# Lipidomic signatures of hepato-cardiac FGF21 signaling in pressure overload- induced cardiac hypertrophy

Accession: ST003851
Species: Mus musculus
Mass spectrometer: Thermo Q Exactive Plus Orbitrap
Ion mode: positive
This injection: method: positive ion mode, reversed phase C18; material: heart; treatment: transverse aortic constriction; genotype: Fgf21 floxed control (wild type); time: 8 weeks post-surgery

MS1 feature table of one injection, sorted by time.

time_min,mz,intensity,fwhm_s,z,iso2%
9.82,340.3939,4.7e5,28,-,-
9.82,321.2537,4.6e5,15,-,-
9.82,304.2020,4.6e5,24,-,-
9.85,796.6228,8.4e5,15,-,-
9.85,268.2383,4.8e5,68,-,-
9.92,259.1654,4.5e5,24,-,-
9.95,163.0868,4.4e5,32,-,-
9.98,162.1122,5.6e5,34,-,-
9.98,223.1556,4.8e5,19,-,-
9.98,262.2028,3.9e5,17,-,-
10.04,778.5552,5.3e5,25,-,-
10.04,200.1839,4.8e5,68,-,-
10.04,253.2104,4.7e5,41,-,-
10.04,293.1859,4.6e5,77,-,-
10.07,307.2016,4.4e5,43,-,-
10.10,293.2448,5.9e5,32,-,-
10.10,275.1755,4.2e5,19,-,-
10.13,880.6221,4.8e5,19,-,-
10.20,893.6761,4.9e5,8,-,-
10.20,265.1660,4.4e5,12,-,-
10.20,163.0868,4.3e5,17,-,-
10.20,321.2538,4.2e5,32,-,-
10.23,758.5711,6.1e5,13,-,-
10.23,178.0865,4.5e5,100,-,-
10.23,230.1864,4.4e5,51,-,-
10.26,209.1762,5.7e5,283,-,-
10.26,243.1857,5.6e5,117,-,-
10.26,661.4937,4.6e5,15,-,-
10.29,280.2212,3.8e5,9,-,-
10.32,162.1119,5.4e5,46,-,-
10.32,213.1236,5.1e5,70,-,-
10.38,242.2056,6.2e5,296,-,-
10.38,239.1584,3.8e5,10,-,-
10.42,236.1868,8.6e5,185,-,-
10.45,280.2383,4.0e5,38,-,-
10.45,279.1816,3.8e5,8,-,-
10.48,162.1117,6.6e5,88,-,-
10.48,236.2121,4.9e5,34,-,-
10.48,340.3938,4.8e5,73,-,-
10.51,159.1130,4.2e5,38,-,-
10.54,750.5416,6.7e5,9,-,-
10.67,253.2103,4.4e5,17,-,-
10.73,826.5735,4.5e5,13,-,-
10.80,241.1659,4.9e5,115,-,-
10.80,228.1497,4.2e5,15,-,-
10.89,275.1754,4.6e5,9,-,-
10.92,880.6217,4.3e5,32,-,-
10.95,162.1123,6.7e5,92,-,-
11.01,163.0867,4.8e5,36,-,-
11.01,152.0709,4.3e5,19,-,-
11.08,730.5760,7.7e5,13,-,-
11.08,265.2101,5.3e5,122,-,-
11.08,159.1130,4.6e5,11,-,-
11.11,254.1499,5.1e5,75,-,-
11.11,223.1555,4.6e5,45,-,-
11.14,307.2492,4.9e5,22,-,-
11.14,864.6490,4.8e5,11,-,-
11.17,183.1574,5.2e5,75,-,-
11.20,263.1946,4.2e5,11,-,-
11.20,307.2015,4.2e5,51,-,-
11.20,304.2019,3.9e5,34,-,-
11.33,331.2492,5.0e5,43,-,-
11.33,321.2537,4.3e5,36,-,-
11.36,255.1815,6.3e5,262,-,-
11.36,224.1869,4.4e5,58,-,-
11.39,244.2020,6.2e5,274,-,-
11.39,275.1754,5.3e5,34,-,-
11.39,242.1499,4.6e5,23,-,-
11.42,861.6704,8.0e5,13,-,-
11.42,213.1235,5.5e5,140,-,-
11.42,816.7200,5.3e5,82,-,-
11.42,293.1859,4.9e5,84,-,-
11.42,308.1968,4.5e5,34,-,-
11.42,157.0972,4.1e5,11,-,-
11.42,202.1803,4.0e5,49,-,-
11.42,238.1799,3.7e5,19,-,-
11.45,768.5526,7.3e5,15,-,-
11.45,265.1659,5.4e5,60,-,-
11.45,307.2492,5.0e5,103,-,-
11.45,279.1815,4.4e5,39,-,-
11.48,159.1130,4.9e5,54,-,-
11.54,252.1820,4.8e5,135,-,-
11.57,307.2128,4.8e5,65,-,-
11.57,283.2380,4.7e5,52,-,-
11.57,162.1028,4.5e5,11,-,-
11.57,661.4938,4.4e5,20,-,-
11.57,228.1344,4.1e5,37,-,-
11.57,245.1761,4.1e5,19,-,-
11.64,252.1788,4.2e5,13,-,-
11.67,187.1079,4.5e5,32,-,-
11.70,170.1371,4.7e5,19,-,-
11.73,184.0737,4.4e5,11,-,-
11.73,340.3938,4.1e5,24,-,-
11.76,831.6963,5.7e5,8,-,-
11.76,193.1612,3.9e5,10,-,-
11.79,795.6361,5.4e5,11,-,-
11.79,279.1815,4.0e5,8,-,-
11.82,319.2607,4.3e5,26,-,-
11.89,181.1449,4.9e5,65,-,-
11.89,223.1555,4.6e5,39,-,-
11.89,162.1028,4.5e5,54,-,-
11.89,157.0973,3.9e5,17,-,-
11.92,268.2382,4.7e5,135,-,-
11.95,284.1969,4.4e5,19,-,-
11.95,209.2014,4.1e5,19,-,-
11.98,171.1130,5.0e5,167,-,-
11.98,236.2121,4.3e5,17,-,-
12.01,261.2425,5.7e5,233,-,-
12.01,212.1476,5.2e5,133,-,-
12.01,198.1967,4.0e5,47,-,-
12.01,236.1397,3.8e5,24,-,-
12.04,230.1864,4.4e5,39,-,-
12.04,263.1947,4.3e5,62,-,-
12.10,197.2015,6.1e5,208,-,-
12.10,243.1857,5.4e5,11,-,-
12.10,185.2014,5.3e5,279,-,-
12.10,183.1574,4.7e5,52,-,-
12.10,275.1754,4.5e5,41,-,-
12.10,279.1815,4.5e5,26,-,-
12.13,162.1118,6.3e5,88,-,-
12.13,158.1370,3.9e5,36,-,-
12.13,313.2121,3.7e5,19,-,-
12.20,202.1188,5.0e5,125,-,-
12.20,193.0974,4.3e5,39,-,-
12.20,279.2292,4.0e5,17,-,-
12.23,163.0868,4.3e5,54,-,-
12.23,617.4671,3.8e5,9,-,-
12.29,180.1578,4.3e5,13,-,-
12.29,216.1708,4.0e5,19,-,-
12.32,230.1864,4.7e5,45,-,-
12.32,223.1554,4.4e5,43,-,-
12.38,152.1265,4.8e5,152,-,-
12.38,211.1555,4.4e5,49,-,-
12.38,254.1499,4.1e5,41,-,-
12.48,187.1079,3.9e5,22,-,-
12.51,222.1678,7.6e5,13,-,-
12.51,748.6223,5.8e5,19,-,-
12.51,198.1967,4.0e5,22,-,-
12.54,157.1700,6.4e5,282,-,-
12.54,340.3938,4.2e5,43,-,-
12.54,272.2121,3.9e5,30,-,-
12.54,233.1287,3.8e5,7,-,-
12.63,335.2442,4.3e5,13,-,-
12.63,295.2604,4.2e5,13,-,-
12.63,259.1654,4.1e5,26,-,-
12.70,197.1845,3.7e5,26,-,-
12.73,704.5597,6.4e5,11,-,-
12.73,319.2605,4.5e5,24,-,-
12.73,280.2212,4.2e5,9,-,-
12.76,243.1857,4.6e5,38,-,-
12.79,224.1869,5.1e5,69,-,-
12.79,159.1129,5.0e5,51,-,-
12.79,284.1969,4.2e5,17,-,-
12.79,180.1578,4.0e5,36,-,-
12.82,181.1449,4.7e5,9,-,-
12.91,162.1029,3.9e5,11,-,-
13.01,310.2239,4.3e5,7,-,-
13.04,396.3322,7.0e5,206,-,-
13.04,543.3835,6.0e5,52,-,-
13.04,293.2447,4.7e5,133,-,-
13.10,749.5462,6.7e5,37,-,-
13.10,573.4412,6.7e5,52,-,-
13.10,793.5729,6.3e5,7,-,-
13.10,187.1232,5.5e5,49,-,-
13.10,256.1908,5.2e5,170,-,-
13.13,252.1788,5.5e5,115,-,-
13.16,664.6248,6.1e5,8,-,-
13.19,285.3345,8.6e5,67,-,-
13.19,321.2537,5.9e5,34,-,-
13.19,193.0974,5.7e5,35,-,-
13.23,801.7285,7.7e5,22,-,-
13.23,290.1863,6.5e5,267,-,-
13.23,155.1545,5.9e5,249,-,-
13.23,249.1791,5.8e5,300,-,-
13.23,291.2372,4.8e5,22,-,-
13.26,338.3417,6.2e5,24,-,-
13.29,213.1680,6.2e5,263,-,-
13.29,236.2121,5.5e5,62,-,-
13.29,924.6475,5.0e5,21,-,-
13.32,202.1804,5.3e5,50,-,-
13.41,307.2016,5.8e5,159,-,-
13.41,307.2129,5.5e5,61,-,-
13.47,187.1233,6.2e5,17,-,-
13.47,275.1866,5.9e5,202,-,-
13.47,188.1647,5.6e5,7,-,-
13.50,293.2448,6.2e5,13,-,-
13.53,642.6305,8.6e5,35,-,-
13.57,244.2020,7.4e5,47,-,-
13.57,213.1680,6.3e5,44,-,-
13.60,816.7205,6.5e5,9,-,-
13.63,256.1657,5.9e5,17,-,-
13.69,255.1815,5.5e5,33,-,-
13.72,722.5282,7.6e5,46,-,-
13.72,171.1130,6.0e5,20,-,-
13.72,256.1909,5.9e5,49,-,-
13.72,293.2448,5.7e5,22,-,-
13.72,178.0865,5.7e5,15,-,-
13.72,263.1948,5.5e5,7,-,-
13.75,304.2021,5.8e5,20,-,-
13.75,159.1130,5.3e5,22,-,-
13.78,317.2451,5.5e5,17,-,-
13.84,236.2122,6.2e5,46,-,-
13.84,211.1556,5.3e5,18,-,-
13.87,152.1265,5.7e5,46,-,-
13.87,268.2383,5.4e5,24,-,-
13.90,193.1612,6.0e5,26,-,-
13.93,663.4547,8.5e5,53,-,-
13.96,255.1816,7.3e5,54,-,-
13.96,163.0868,5.9e5,49,-,-
13.96,224.1870,5.7e5,22,-,-
13.99,223.1555,5.7e5,29,-,-
13.99,256.1656,5.6e5,13,-,-
13.99,321.2537,5.5e5,39,-,-
14.02,193.1450,7.3e5,334,-,-
14.02,279.1816,6.6e5,40,-,-
14.02,214.1915,5.8e5,15,-,-
14.02,308.1969,5.7e5,15,-,-
14.08,285.1809,6.3e5,268,-,-
14.11,185.2014,6.1e5,47,-,-
14.11,280.2383,5.8e5,16,-,-
14.11,171.1130,5.6e5,38,-,-
14.18,285.3345,6.6e5,27,-,-
14.18,163.1080,6.2e5,18,-,-
14.20,159.0919,7.4e5,309,-,-
14.23,573.4410,8.3e5,29,-,-
14.23,202.1189,7.7e5,89,-,-
14.23,157.0973,6.1e5,27,-,-
14.23,571.4148,5.6e5,20,-,-
14.26,283.2016,6.3e5,323,-,-
14.26,197.2015,6.2e5,38,-,-
14.29,152.1265,7.0e5,31,-,-
14.29,187.1232,6.8e5,18,-,-
14.29,269.1762,6.7e5,64,-,-
14.29,170.1371,6.4e5,121,-,-
14.29,202.1804,5.5e5,15,-,-
14.32,259.1654,6.0e5,58,-,-
14.35,268.2383,6.5e5,27,-,-
14.35,284.2122,5.8e5,18,-,-
14.39,275.1755,6.4e5,114,-,-
14.42,183.1213,7.1e5,333,-,-
14.45,188.1648,5.8e5,11,-,-
14.48,238.1994,7.2e5,27,-,-
14.48,155.1545,5.6e5,9,-,-
14.48,214.1915,5.3e5,13,-,-
14.51,282.2176,7.7e5,174,-,-
14.51,193.1612,5.6e5,15,-,-
14.54,213.1236,8.1e5,131,-,-
14.54,283.2381,6.9e5,93,-,-
14.57,275.1867,6.8e5,62,-,-
14.57,262.2028,6.5e5,58,-,-
14.57,284.1969,6.2e5,34,-,-
14.57,310.2239,5.8e5,44,-,-
14.59,340.3938,8.5e5,65,-,-
14.59,237.1236,8.4e5,176,-,-
14.59,335.2442,8.4e5,102,-,-
14.63,307.2493,6.5e5,86,-,-
14.63,208.1698,6.5e5,329,-,-
14.69,243.1857,6.8e5,89,-,-
14.72,279.1816,6.6e5,43,-,-
14.72,171.1130,5.8e5,9,-,-
14.78,224.1838,8.7e5,378,-,-
14.78,157.0973,6.1e5,13,-,-
14.84,1471.9634,6.6e5,9,-,-
14.84,702.6235,6.6e5,7,-,-
14.84,163.0868,6.5e5,16,-,-
14.87,193.0974,6.6e5,31,-,-
14.87,396.3323,6.3e5,85,-,-
14.90,269.1761,6.8e5,38,-,-
14.90,202.1804,6.3e5,16,-,-
14.90,313.2122,6.1e5,16,-,-
14.96,793.5727,6.9e5,31,-,-
14.96,171.1130,5.7e5,11,-,-
14.99,152.1265,6.2e5,24,-,-
14.99,155.1545,5.7e5,15,-,-
15.02,238.1439,8.2e5,402,-,-
15.02,170.1371,7.0e5,34,-,-
15.02,924.6480,6.8e5,25,-,-
15.02,233.1287,5.7e5,25,-,-
15.05,308.1968,6.5e5,16,-,-
15.08,208.1527,7.5e5,358,-,-
15.11,263.1391,6.5e5,18,-,-
15.11,178.0865,6.1e5,22,-,-
15.14,157.0973,7.2e5,13,-,-
15.14,160.0970,5.7e5,20,-,-
15.17,154.1422,6.7e5,347,-,-
15.17,262.2027,6.5e5,26,-,-
15.20,238.1994,6.4e5,13,-,-
15.23,185.2014,6.3e5,11,-,-
15.29,178.1076,8.6e5,120,-,-
15.38,173.1077,8.5e5,56,-,-
15.38,307.2016,8.4e5,63,-,-
15.38,304.2020,8.0e5,87,-,-
15.38,155.1545,7.4e5,16,-,-
15.38,197.2015,7.3e5,16,-,-
15.38,252.1788,7.0e5,101,-,-
15.38,223.1554,7.0e5,58,-,-
15.38,202.1803,7.0e5,20,-,-
15.38,291.2371,6.9e5,14,-,-
15.41,307.2128,8.8e5,92,-,-
15.41,253.2387,8.8e5,325,-,-
15.41,300.2070,8.7e5,183,-,-
15.41,261.2154,8.7e5,285,-,-
15.41,571.4148,8.6e5,45,-,-
15.41,284.2524,7.7e5,14,-,-
15.41,275.1754,7.2e5,53,-,-
15.41,793.5727,7.0e5,21,-,-
15.59,183.1212,6.6e5,9,-,-
15.62,238.1439,7.1e5,18,-,-
15.65,209.1844,9.0e5,346,-,-
15.65,573.4410,8.9e5,145,-,-
15.65,317.2450,8.9e5,72,-,-
15.65,297.2286,8.8e5,23,-,-
15.65,279.1816,8.7e5,25,-,-
15.65,335.2441,8.6e5,50,-,-
15.65,396.3322,8.3e5,20,-,-
15.65,307.2492,8.2e5,66,-,-
15.65,236.1397,8.2e5,13,-,-
15.65,233.1286,7.5e5,32,-,-
15.68,228.1345,8.3e5,129,-,-
15.68,209.1762,8.0e5,160,-,-
15.68,280.2382,7.3e5,14,-,-
15.71,178.1076,9.0e5,25,-,-
15.86,159.1130,6.9e5,41,-,-
15.86,284.1969,6.0e5,21,-,-
15.89,173.1076,7.7e5,14,-,-
15.89,924.6481,7.6e5,18,-,-
15.92,236.2121,8.8e5,209,-,-
15.92,157.1700,8.4e5,211,-,-
15.92,321.2537,8.4e5,135,-,-
15.92,262.1551,8.3e5,201,-,-
15.92,259.1654,7.8e5,41,-,-
15.92,178.0865,7.4e5,103,-,-
15.92,293.2454,6.8e5,14,-,-
15.95,159.0919,8.4e5,88,-,-
15.95,221.2014,6.2e5,21,-,-
15.98,187.1232,7.5e5,178,-,-
15.98,168.1215,6.4e5,9,-,-
16.10,197.2015,7.0e5,36,-,-
16.10,152.1265,6.8e5,48,-,-
16.13,157.0973,6.7e5,18,-,-
16.13,160.0970,6.3e5,14,-,-
16.16,300.2070,8.7e5,166,-,-
16.16,269.1761,6.3e5,16,-,-
16.16,198.1241,6.3e5,16,-,-
16.16,205.1614,6.3e5,16,-,-
16.16,193.1612,6.2e5,34,-,-
16.19,304.2020,8.6e5,32,-,-
16.19,924.6478,8.6e5,16,-,-
16.19,163.0868,7.3e5,59,-,-
16.19,296.2445,6.3e5,11,-,-
16.24,307.2128,8.7e5,73,-,-
16.24,280.2212,6.6e5,27,-,-
16.30,209.1762,7.7e5,66,-,-
16.33,185.2014,7.0e5,52,-,-
16.33,272.1970,5.7e5,29,-,-
16.39,236.1949,5.9e5,13,-,-
16.42,242.1500,6.2e5,14,-,-
16.42,348.2951,6.0e5,13,-,-
16.45,223.1554,8.3e5,100,-,-
16.45,279.1816,6.9e5,39,-,-
16.48,308.1968,6.9e5,16,-,-
16.48,180.1578,6.4e5,18,-,-
16.51,265.1659,5.6e5,16,-,-
16.54,155.1545,6.8e5,30,-,-
16.54,276.2263,6.7e5,12,-,-
16.54,305.2449,6.0e5,41,-,-
16.54,305.2223,5.6e5,21,-,-
16.57,236.1397,6.3e5,43,-,-
16.60,270.1814,6.6e5,25,-,-
16.63,183.1573,7.3e5,54,-,-
16.63,189.1318,6.0e5,21,-,-
16.66,159.1130,6.3e5,29,-,-
16.66,348.2951,5.6e5,12,-,-
16.69,318.2176,5.3e5,11,-,-
16.72,242.1500,7.4e5,23,-,-
16.72,333.2839,6.3e5,23,-,-
16.75,268.2383,6.0e5,14,-,-
16.78,236.1949,7.6e5,37,-,-
16.78,214.1188,6.9e5,18,-,-
16.87,257.1496,7.7e5,36,-,-
16.87,396.3323,7.3e5,102,-,-
16.87,270.1814,6.5e5,29,-,-
16.90,295.2491,6.7e5,20,-,-
16.93,168.1215,7.1e5,50,-,-
16.93,171.1575,6.8e5,20,-,-
16.93,259.1654,6.3e5,20,-,-
16.93,189.1025,6.2e5,34,-,-
16.93,285.2174,5.9e5,27,-,-
16.96,233.1287,6.9e5,20,-,-
16.96,152.1266,6.7e5,21,-,-
16.96,272.1970,6.3e5,11,-,-
16.99,163.1080,6.2e5,12,-,-
17.02,158.1370,6.7e5,14,-,-
17.02,263.1947,5.9e5,23,-,-
17.05,228.1344,7.4e5,98,-,-
17.08,224.1869,5.6e5,27,-,-
17.17,269.1497,6.4e5,9,-,-
17.20,280.2383,7.3e5,30,-,-
17.23,202.1804,6.9e5,27,-,-
17.23,257.1496,6.8e5,23,-,-
